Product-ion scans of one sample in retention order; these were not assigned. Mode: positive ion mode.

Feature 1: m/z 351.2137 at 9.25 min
89.0619 15
133.0805 22
151.0912 21
195.1173 15
251.0893 21
333.2969 24
335.2818 40
349.1958 44
349.3358 21
351.2139 100

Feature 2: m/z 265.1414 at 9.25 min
127.0812 17
185.1188 18
207.1340 15
223.1185 17
247.1200 20
249.1487 27
253.8977 16
262.8870 25
263.1352 19
265.1393 100

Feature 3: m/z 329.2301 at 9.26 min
148.0786 16
165.1167 14
193.0656 16
209.1207 17
250.1294 13
254.0910 12
269.1417 14
327.2131 14
327.2502 19
329.2310 100

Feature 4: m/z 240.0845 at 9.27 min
142.1539 13
148.0931 14
158.0753 21
166.0786 16
172.0961 100
173.0984 27
187.1095 15
194.0807 13
216.0307 16
240.0838 69

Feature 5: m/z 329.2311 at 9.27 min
99.0946 14
140.0662 17
172.0914 14
200.0839 14
218.1104 16
268.1185 14
327.2121 17
327.2395 16
327.3858 18
329.2331 100

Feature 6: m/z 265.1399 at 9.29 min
135.1179 20
166.1221 17
190.1370 21
203.1381 14
204.0771 17
209.1186 15
246.1209 12
247.1793 12
249.1384 36
265.1414 100

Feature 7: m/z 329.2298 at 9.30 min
95.0868 12
156.1125 11
191.1422 10
211.1726 10
212.1734 10
214.0628 11
283.0511 10
327.2023 16
327.2663 11
329.2285 100

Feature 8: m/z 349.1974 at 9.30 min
110.0989 20
151.0936 31
165.1191 23
183.0741 21
244.1754 22
281.1378 35
332.1838 20
347.1853 38
347.2128 20
349.1947 100

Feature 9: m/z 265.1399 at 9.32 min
99.0808 34
205.1237 26
206.1300 20
207.1158 23
209.0920 24
219.0480 21
220.1219 28
222.1159 20
249.1532 21
265.1381 100

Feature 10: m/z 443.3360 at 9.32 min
90.0660 11
254.1100 10
260.1671 9
261.1139 11
267.1364 9
318.0504 9
441.1803 18
441.3104 12
441.3636 12
443.3327 100

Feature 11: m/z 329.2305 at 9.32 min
141.9833 15
155.1008 12
177.0083 14
214.1589 14
223.1244 15
233.9006 14
253.0937 17
268.1088 14
327.2499 29
329.2281 100

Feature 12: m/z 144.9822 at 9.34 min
86.0607 5
103.9562 24
121.9674 100
122.9710 10
123.9678 18
124.0226 10
131.9613 40
134.9792 17
144.9805 88

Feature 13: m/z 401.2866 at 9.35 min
172.0913 4
228.1832 5
267.1590 5
299.1585 8
331.2134 4
334.1688 4
336.1815 4
343.1799 5
399.3081 100
401.2888 56

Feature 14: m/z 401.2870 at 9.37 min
83.0826 5
134.0870 6
143.0847 6
167.1385 6
186.1103 6
194.1113 6
209.1468 6
333.1742 5
399.3093 100
401.2861 50

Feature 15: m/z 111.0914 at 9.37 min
100.0152 11
111.0919 100

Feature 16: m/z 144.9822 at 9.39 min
86.0589 15
103.9576 31
121.9650 100
123.9585 12
131.9619 39
132.0916 3
133.9558 11
144.9814 80

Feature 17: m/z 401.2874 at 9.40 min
125.0989 5
175.1091 5
199.0791 5
217.0372 6
227.0407 5
287.2849 5
385.2391 5
399.1750 5
399.3085 100
401.2883 45

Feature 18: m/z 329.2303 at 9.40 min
150.0789 9
187.0009 8
193.8759 10
207.1246 10
213.1506 7
214.9248 7
227.1216 10
289.1344 8
327.3753 7
329.2319 100

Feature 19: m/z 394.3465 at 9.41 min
195.1213 7
225.1121 6
227.0701 7
268.1837 8
269.1754 9
322.2473 16
323.2617 8
349.1926 11
377.3241 13
394.3461 100

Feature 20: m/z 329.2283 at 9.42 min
223.1032 14
230.1723 12
249.1081 12
269.1836 14
289.1574 14
311.1841 22
311.2262 17
314.1793 18
327.2465 24
329.2289 100

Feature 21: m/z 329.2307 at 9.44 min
125.0587 17
130.1224 19
141.0821 14
211.1465 15
231.1690 14
255.0265 17
310.1508 21
327.2138 16
327.2562 14
329.2301 100

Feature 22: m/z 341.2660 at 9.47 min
86.0977 12
107.9713 12
123.9432 12
260.1674 14
287.1773 15
294.1833 12
301.1472 11
322.0913 13
333.1490 14
341.2672 100

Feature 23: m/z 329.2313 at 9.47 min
149.0651 12
175.1382 13
181.1240 14
254.1357 14
268.1580 12
297.2226 14
311.1571 19
327.2048 15
327.2449 15
329.2285 100

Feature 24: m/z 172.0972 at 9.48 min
87.0448 100
93.0719 71
114.0920 71
117.0908 75
135.9213 63
155.1060 71

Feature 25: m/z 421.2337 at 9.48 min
87.0504 17
146.9788 25
217.0844 15
226.1761 18
254.1216 22
279.1254 16
399.7530 16
405.3313 15
419.2697 35
421.2364 100

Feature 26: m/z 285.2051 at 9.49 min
135.1136 20
155.0590 18
186.0942 21
218.9190 16
239.8861 16
243.1271 16
256.1714 20
269.1357 16
283.2257 16
285.2048 100

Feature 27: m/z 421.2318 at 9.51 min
130.0999 28
165.0555 24
185.1352 32
217.0842 27
252.0355 33
292.1510 24
321.1389 43
419.2394 52
419.2781 25
421.2368 100

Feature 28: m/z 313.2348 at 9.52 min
83.0570 3
182.1147 2
192.1464 2
211.1138 3
239.1499 2
254.1000 4
256.1068 2
272.0912 2
295.1960 3
313.2362 100

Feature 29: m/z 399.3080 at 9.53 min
168.1136 4
172.0967 5
199.0721 7
205.0863 4
333.1878 4
359.1346 4
375.1673 5
397.2865 6
397.3123 4
399.3068 100

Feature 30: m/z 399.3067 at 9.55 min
168.8929 3
172.1248 3
233.0767 3
254.1016 3
277.1050 4
296.0400 3
299.1589 3
354.9757 3
357.7304 3
399.3093 100

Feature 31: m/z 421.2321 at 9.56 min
123.0920 18
146.9799 25
172.0936 17
175.0348 23
213.1238 20
273.1577 19
281.3239 19
317.2664 24
401.2272 19
421.2292 100

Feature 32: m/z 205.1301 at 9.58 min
87.0483 14
88.0733 10
101.0596 15
144.1095 12
158.0809 11
160.0955 11
164.0860 9
165.0883 10
178.1238 18
205.1304 100

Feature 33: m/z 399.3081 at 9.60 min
121.0670 3
167.0767 6
177.0770 5
229.2025 3
254.1004 3
284.1024 3
284.2532 3
299.1823 3
397.2363 3
399.3084 100

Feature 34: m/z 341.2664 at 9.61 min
151.1401 20
162.9955 18
200.0023 20
205.0752 19
254.0973 18
272.1605 19
281.1412 37
305.2234 22
323.2550 18
341.2691 100

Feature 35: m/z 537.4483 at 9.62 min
251.1301 14
263.8192 10
305.1373 8
305.1816 10
311.2176 30
312.2231 13
535.2626 9
535.3066 10
535.4052 10
537.4476 100

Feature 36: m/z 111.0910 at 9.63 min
110.0711 28
110.0905 15
111.0663 13
111.0928 100

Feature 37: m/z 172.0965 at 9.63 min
87.0446 21
112.0727 24
114.0577 31
125.0987 16
155.1031 16
158.0910 18
172.0929 100

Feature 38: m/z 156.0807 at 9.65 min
111.0812 7
113.0809 10
113.1063 7
138.9858 10
156.0804 100

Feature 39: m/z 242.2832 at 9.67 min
111.0772 13
142.1613 13
153.0941 12
154.1388 13
163.0713 12
182.0906 13
202.1332 12
219.0241 11
240.1316 12
242.2824 100

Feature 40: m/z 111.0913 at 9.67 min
98.0070 17
111.0929 100

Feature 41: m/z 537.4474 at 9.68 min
155.1203 19
191.1749 19
265.1347 24
306.1371 29
307.1556 22
311.2189 34
312.2121 31
489.8074 19
508.8497 20
537.4471 100

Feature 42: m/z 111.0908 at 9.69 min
88.0546 9
111.0927 100

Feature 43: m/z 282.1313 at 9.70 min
114.0916 35
133.1009 34
186.1115 100
189.1243 32
200.1370 60
202.1191 34
208.1038 39
221.0146 34
280.1957 39
282.1329 99

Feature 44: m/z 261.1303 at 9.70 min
135.1154 12
154.0623 18
178.0941 14
186.1179 19
202.1162 14
203.0670 24
220.1111 17
222.0740 18
259.1030 12
261.1284 100

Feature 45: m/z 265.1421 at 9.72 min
100.0846 25
127.0811 17
174.0896 23
206.0871 16
207.1057 21
207.1295 20
222.1513 17
228.1562 17
230.1515 18
265.1411 100

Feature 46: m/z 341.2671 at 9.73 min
86.0570 14
87.0428 15
133.0896 14
165.0961 19
273.1353 19
287.1633 13
294.0737 14
301.1471 24
339.3457 17
341.2666 100

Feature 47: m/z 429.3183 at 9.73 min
80.0553 20
124.0890 15
175.1483 17
198.1397 17
227.1333 16
252.8880 19
260.0932 14
393.2243 15
411.3799 17
429.3181 100

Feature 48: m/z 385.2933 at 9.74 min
156.1450 12
159.1178 9
175.0328 10
292.2427 11
317.0551 9
338.3507 13
338.7970 10
383.2808 18
383.3090 14
385.2943 100

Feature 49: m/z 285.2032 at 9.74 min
126.9702 33
133.0645 24
200.1038 24
216.9296 27
217.0896 24
219.0923 24
228.1985 24
234.0802 40
256.1870 31
285.2018 100

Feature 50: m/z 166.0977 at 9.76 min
83.0588 15
107.0784 15
109.0749 12
124.0844 63
124.1111 16
125.0826 28
139.1241 12
148.0930 18
149.0817 12
166.1003 100

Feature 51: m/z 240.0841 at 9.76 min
87.0407 29
90.9814 35
132.0777 31
152.0824 44
172.0976 100
173.1020 23
196.0992 32
211.0684 40
224.1230 24
240.0842 86

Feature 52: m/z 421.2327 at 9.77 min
146.9831 12
158.0809 11
175.0851 10
195.1093 10
225.1391 11
226.9474 10
264.1162 11
321.1463 20
419.2890 17
421.2361 100

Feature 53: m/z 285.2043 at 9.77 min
95.0499 25
215.8844 27
216.9261 25
217.0884 17
226.1604 17
242.1384 26
244.1534 16
283.1674 17
283.2231 25
285.2075 100

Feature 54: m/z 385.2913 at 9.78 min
89.0668 6
123.0811 6
138.1316 5
167.1150 5
187.1419 5
271.2196 6
273.2271 6
314.0455 6
318.0038 6
385.2934 100

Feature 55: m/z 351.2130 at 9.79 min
133.0826 8
148.9894 8
151.1423 8
168.0647 10
196.9380 8
266.1458 8
333.2947 11
335.2816 14
349.1979 29
351.2130 100

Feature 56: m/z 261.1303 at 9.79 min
121.0625 43
127.1101 34
136.0877 35
174.1104 63
207.1357 41
218.1894 39
220.1141 33
227.1601 27
242.0858 38
261.1335 100

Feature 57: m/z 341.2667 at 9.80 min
128.0735 20
153.0941 15
158.9670 14
176.1283 22
184.8914 14
275.0210 15
295.2029 21
338.1049 15
339.1593 20
341.2661 100

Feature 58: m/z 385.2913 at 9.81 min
109.0665 7
109.1122 10
130.0996 6
157.0702 9
179.1436 7
217.0825 8
296.0746 8
383.2749 12
383.3188 7
385.2934 100

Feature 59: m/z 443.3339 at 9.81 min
101.0635 9
172.1016 9
202.2181 9
205.0807 7
212.1500 10
377.1532 8
388.2919 9
399.2669 8
441.3149 10
443.3331 100

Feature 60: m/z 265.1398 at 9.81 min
124.0867 15
128.9525 16
136.1109 18
164.0936 17
196.0657 18
207.1299 19
227.1361 24
248.0957 15
263.1381 16
265.1392 100

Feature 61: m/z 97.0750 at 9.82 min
96.0591 31
97.0760 100

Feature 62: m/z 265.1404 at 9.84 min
80.9488 18
96.9182 18
133.0962 18
179.0956 19
191.1060 17
206.2038 26
229.1057 22
247.2226 22
249.1463 35
265.1429 100

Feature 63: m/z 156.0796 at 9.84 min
94.0774 12
94.9452 11
109.1038 12
113.0724 10
128.0644 9
137.0704 12
156.0809 100

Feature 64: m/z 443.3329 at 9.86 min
101.0735 8
156.1319 9
165.1267 8
167.0380 9
212.0864 9
308.0152 8
400.1972 10
409.2521 8
441.3088 13
443.3356 100

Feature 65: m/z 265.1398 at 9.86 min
85.1024 31
86.0625 42
98.9818 31
197.0442 28
205.0979 28
208.1155 31
247.1261 27
249.1457 35
250.1292 30
265.1401 100

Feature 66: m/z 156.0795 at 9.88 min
115.1195 7
139.0912 9
156.0807 100

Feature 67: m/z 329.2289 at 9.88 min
98.0444 10
127.1167 14
215.0933 12
227.1239 10
228.0897 10
246.0736 14
254.1569 11
286.1462 12
295.1890 12
329.2304 100

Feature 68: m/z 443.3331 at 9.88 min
176.0859 6
184.9777 8
203.1009 8
284.1823 7
317.1780 8
357.1028 7
372.2923 6
373.2212 7
441.2064 6
443.3329 100

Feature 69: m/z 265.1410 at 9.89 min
98.9836 22
139.0865 20
142.0730 22
197.0606 18
205.0765 20
207.1183 17
207.1332 22
223.0702 18
249.1456 18
265.1394 100

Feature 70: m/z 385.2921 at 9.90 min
102.0771 6
214.0913 6
221.1059 7
239.1496 6
251.1295 6
315.1134 7
316.0882 6
319.1210 6
383.2762 13
385.2896 100

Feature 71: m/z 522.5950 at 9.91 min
90.9831 6
125.0695 8
267.9192 6
291.1133 6
298.3429 11
301.2020 6
498.8442 6
511.5524 6
515.3364 7
522.5965 100

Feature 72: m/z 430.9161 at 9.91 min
90.9750 28
117.0644 24
159.9684 30
175.0663 25
226.9511 91
239.0819 26
294.9396 26
349.2009 23
365.1989 27
429.3181 100

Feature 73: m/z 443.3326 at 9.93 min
90.9758 18
136.0944 14
209.1055 23
226.9507 14
233.1766 16
249.1107 14
260.9105 19
334.9859 15
346.1499 15
443.3338 100

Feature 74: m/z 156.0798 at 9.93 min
96.0544 16
97.0753 14
99.0765 11
113.0658 11
156.0790 100

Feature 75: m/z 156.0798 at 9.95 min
98.0167 5
139.0793 8
156.0812 100

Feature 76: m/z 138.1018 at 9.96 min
92.0481 10
96.0817 15
109.0808 13
120.0535 14
138.1014 100

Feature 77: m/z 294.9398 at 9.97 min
90.9760 100
158.9615 76
183.1359 23
213.1155 21
226.9510 69
226.9835 22
254.1066 23
264.1034 21
279.1844 24
281.1677 24

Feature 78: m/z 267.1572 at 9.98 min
124.0912 25
166.1143 20
181.0862 18
186.1170 20
194.0778 18
207.1358 39
208.0983 19
249.1492 20
250.1575 25
267.1598 100

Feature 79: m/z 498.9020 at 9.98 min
90.9753 19
113.1296 10
158.9651 36
168.0803 13
226.9516 100
227.9688 16
267.1565 13
333.1773 10
362.9203 22
496.3265 10

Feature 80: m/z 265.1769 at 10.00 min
155.0016 28
155.9759 31
165.1106 100
184.8780 44
206.1410 93
207.1237 73
207.1542 46
208.1279 38
246.1302 30
246.8637 29

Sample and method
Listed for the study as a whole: Homo sapiens, environmental samples
MS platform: maXis
Preparation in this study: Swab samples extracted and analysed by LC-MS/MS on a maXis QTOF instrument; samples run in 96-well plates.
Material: house wall surface
Project: Amazon skin and environmental samples
